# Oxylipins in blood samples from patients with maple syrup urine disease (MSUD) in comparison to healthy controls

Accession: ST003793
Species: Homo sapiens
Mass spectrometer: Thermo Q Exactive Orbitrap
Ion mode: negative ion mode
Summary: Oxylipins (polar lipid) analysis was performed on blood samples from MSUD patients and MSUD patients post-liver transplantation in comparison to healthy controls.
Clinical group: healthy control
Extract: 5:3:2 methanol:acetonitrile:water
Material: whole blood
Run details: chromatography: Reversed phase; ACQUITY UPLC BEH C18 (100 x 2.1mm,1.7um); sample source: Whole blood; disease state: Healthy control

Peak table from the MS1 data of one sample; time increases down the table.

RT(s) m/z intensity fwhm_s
347 537.489 2.5e5 2
347 796.514 1.2e5 6
347 437.267 1.1e5 2
347 425.364 9.9e4 3
347 449.364 9.5e4 6
347 573.452 9.5e4 5
347 714.399 5.4e4 3
347 595.495 4.1e5 4
347 563.504 2.8e5 2
347 327.254 1.8e5 3
347 327.290 4.5e4 2
349 495.406 9.9e4 3
349 307.264 1.9e5 3
349 297.243 1.3e5 3
349 501.395 5.3e4 4
350 269.249 3.2e5 3
350 575.468 9.0e4 5
350 798.529 7.9e4 7
350 754.503 7.4e4 4
350 780.519 5.7e4 6
350 369.301 5.0e4 4
350 564.344 1.2e5 3
350 551.359 5.0e4 3
350 577.375 4.5e4 3
351 295.264 5.1e4 3
351 691.504 1.2e5 3
351 359.296 5.6e4 2
352 591.390 1.2e5 3
352 717.519 1.1e5 3
352 782.534 4.4e4 5
353 309.280 2.4e5 2
353 567.536 2.2e5 2
353 557.457 1.6e5 3
353 329.270 1.1e5 2
353 605.406 9.7e4 2
353 561.380 7.4e4 2
353 705.519 4.7e4 2
353 116.927 1.0e5 3
354 719.535 2.8e5 3
354 774.530 4.7e4 3
354 745.551 2.3e5 2
354 409.311 5.0e4 2
355 762.508 8.2e4 3
356 311.296 6.1e4 3
357 738.509 7.4e4 3
357 764.524 6.8e4 3
357 747.567 6.7e4 3
358 748.529 5.1e4 4
358 722.514 4.7e4 4
360 339.327 8.5e4 3
360 750.545 2.3e5 3
360 716.524 6.2e4 3
360 766.540 5.4e4 4
360 742.540 5.2e4 3
360 776.561 4.5e4 3
362 116.927 4.7e4 6
362 367.358 1.7e5 2
368 116.927 4.9e4 5
373 719.466 7.8e4 4
374 721.482 1.2e5 3
374 695.466 3.3e5 3
375 697.482 2.2e5 3
377 723.498 1.6e5 4
379 673.482 2.7e5 3
379 699.498 2.0e5 3
380 782.498 1.0e5 3
380 784.513 5.1e4 4
383 760.514 4.8e4 5
385 786.530 1.8e5 5
389 788.545 2.3e5 4
392 116.927 6.1e4 24
395 116.927 6.5e4 3
401 127.050 5.8e4 5
401 151.050 4.6e4 2
406 127.050 4.6e4 5
407 116.927 7.8e4 12
408 127.050 4.6e4 2
409 127.050 4.5e4 5
